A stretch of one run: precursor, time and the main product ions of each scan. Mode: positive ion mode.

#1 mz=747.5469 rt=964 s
537.3170 : 100, 677.4738 : 93, 607.3954 : 77, 467.2379 : 58, 747.5521 : 57, 327.0802 : 34, 397.1591 : 14, 251.0473 : 8, 184.0741 : 6, 606.5565 : 6, 467.2698 : 5, 677.5315 : 5, 513.1279 : 5, 220.8295 : 4, 618.5315 : 3, 290.3393 : 3, 139.0685 : 3, 469.4861 : 3.

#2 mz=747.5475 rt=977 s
537.3171 : 100, 677.4741 : 82, 607.3955 : 61, 747.5521 : 49, 467.2379 : 49, 327.0806 : 41, 397.1593 : 18, 251.0483 : 10, 184.0742 : 6, 606.5579 : 5, 684.5113 : 4, 606.3189 : 4, 410.6604 : 4, 457.8108 : 4, 287.1887 : 4, 597.3812 : 4.

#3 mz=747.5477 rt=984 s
537.3169 : 100, 677.4736 : 91, 607.3954 : 61, 467.2379 : 47, 747.5524 : 46, 327.0805 : 35, 397.1595 : 17, 251.0487 : 10, 632.5712 : 7, 416.3176 : 3, 154.0127 : 3, 685.5670 : 3, 153.9051 : 2.

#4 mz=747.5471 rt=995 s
537.3168 : 100, 677.4741 : 77, 607.3953 : 62, 467.2378 : 50, 327.0804 : 49, 747.5524 : 43, 251.0486 : 16, 397.1593 : 16, 606.5555 : 5, 677.5309 : 4, 632.5699 : 4, 184.0740 : 3, 607.4488 : 3, 566.9480 : 3, 225.8579 : 3, 537.2696 : 2, 175.1980 : 2.

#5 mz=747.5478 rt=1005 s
538.3203 : 100, 678.4772 : 90, 608.3990 : 65, 468.2416 : 43, 537.3167 : 43, 633.5860 : 40, 467.2379 : 32, 184.0746 : 31, 327.0802 : 28, 328.0841 : 15, 251.0483 : 12, 397.1609 : 12, 605.5542 : 10, 607.3950 : 10, 398.1625 : 10, 677.4722 : 8, 125.0001 : 7, 274.8120 : 7, 439.2241 : 6, 205.8074 : 6, 647.4509 : 6, 562.2093 : 6.

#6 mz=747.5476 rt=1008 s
537.3167 : 100, 677.4738 : 97, 607.3955 : 66, 467.2381 : 51, 747.5521 : 46, 327.0802 : 39, 397.1592 : 16, 251.0483 : 9, 677.5320 : 5, 632.5734 : 5, 606.5550 : 4, 530.7231 : 4, 232.9527 : 3, 245.1929 : 3, 184.0743 : 3.

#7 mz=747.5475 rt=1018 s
537.3171 : 100, 677.4741 : 81, 607.3958 : 61, 467.2380 : 54, 747.5520 : 51, 327.0806 : 34, 397.1595 : 15, 251.0477 : 8, 467.2690 : 5, 373.1377 : 4, 155.8828 : 4, 296.8523 : 4, 400.1582 : 4, 487.8743 : 4, 212.8650 : 4.

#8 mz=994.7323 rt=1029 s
492.4783 : 100, 506.4940 : 64, 734.7034 : 26, 520.5094 : 7, 492.4374 : 5, 365.9876 : 3, 516.1932 : 3, 272.2900 : 3, 565.6677 : 3, 289.2114 : 3, 324.3052 : 3, 455.3801 : 3, 219.9771 : 3, 143.8138 : 3, 169.0043 : 3, 191.8925 : 2, 209.7571 : 2, 163.1262 : 2, 129.8331 : 2.

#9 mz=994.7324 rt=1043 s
492.4785 : 100, 506.4942 : 66, 734.7031 : 18, 520.5098 : 11, 646.2260 : 5, 800.8037 : 4, 474.4680 : 4, 385.2014 : 3, 354.9620 : 3, 275.3295 : 3, 253.8637 : 3, 124.8778 : 2, 121.9870 : 2.

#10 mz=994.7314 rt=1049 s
492.4776 : 100, 506.4931 : 64, 734.7018 : 24, 520.5092 : 12, 510.4883 : 4, 474.4679 : 3.

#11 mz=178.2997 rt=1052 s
178.3018 : 100, 134.0964 : 13, 59.5356 : 6, 70.8185 : 6, 69.8317 : 5, 54.4031 : 5, 51.8188 : 5, 51.3574 : 5.

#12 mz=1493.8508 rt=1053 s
692.6563 : 100, 280.2641 : 6, 674.6469 : 4, 298.2739 : 4, 204.0868 : 3, 1186.8091 : 3, 262.2535 : 3, 138.0550 : 2, 186.0764 : 2, 902.9583 : 2, 1062.7207 : 2.

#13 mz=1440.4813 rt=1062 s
1438.8754 : 100, 1437.5662 : 64, 1381.0347 : 48, 1334.6869 : 47, 1437.2169 : 44, 129.1022 : 40, 1433.5587 : 34, 1347.0491 : 34, 1436.5421 : 31, 1427.7898 : 31, 1428.0947 : 30, 1427.0081 : 30, 231.0982 : 28, 469.5576 : 22, 358.2668 : 21, 468.4890 : 21, 221.2518 : 20, 329.7271 : 20, 640.3381 : 20, 154.0236 : 19, 377.4634 : 19, 215.1392 : 19.

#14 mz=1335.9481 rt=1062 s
1293.1381 : 100, 1319.2783 : 64, 1331.2369 : 60, 1132.3226 : 57, 1328.4069 : 55, 1329.1533 : 52, 1287.5969 : 51, 567.4025 : 51, 120.0810 : 49, 250.1452 : 45, 1327.7405 : 45, 796.5732 : 45, 1328.9639 : 45, 967.1509 : 40, 196.0666 : 39, 129.1018 : 39, 1320.0609 : 39, 1334.2252 : 38, 187.0725 : 37, 249.0795 : 37, 207.1963 : 36, 177.2086 : 35.

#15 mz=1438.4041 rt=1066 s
1433.0923 : 100, 1433.4932 : 63, 1434.0159 : 61, 835.5947 : 59, 803.1201 : 53, 725.8727 : 51, 226.0264 : 49, 232.1154 : 46, 248.9338 : 45, 235.7411 : 44, 307.8282 : 43, 309.2578 : 43, 189.2206 : 42.

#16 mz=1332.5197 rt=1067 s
864.2424 : 100, 728.8336 : 96, 1290.3688 : 91, 793.8999 : 86, 241.1203 : 84, 325.3106 : 82, 131.8530 : 59.

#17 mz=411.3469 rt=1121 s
411.3472 : 100, 172.1842 : 21, 243.8863 : 18, 71.0855 : 18, 67.9698 : 18, 117.8378 : 17, 66.0262 : 16.

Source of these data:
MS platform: Orbitrap Fusion Lumos
Study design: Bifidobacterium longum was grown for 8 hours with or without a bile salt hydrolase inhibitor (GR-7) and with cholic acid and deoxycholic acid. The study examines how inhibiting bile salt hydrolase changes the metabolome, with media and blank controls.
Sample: run type: blank; method: C18 reverse phase, positive ESI, Orbitrap Fusion Lumos
Study: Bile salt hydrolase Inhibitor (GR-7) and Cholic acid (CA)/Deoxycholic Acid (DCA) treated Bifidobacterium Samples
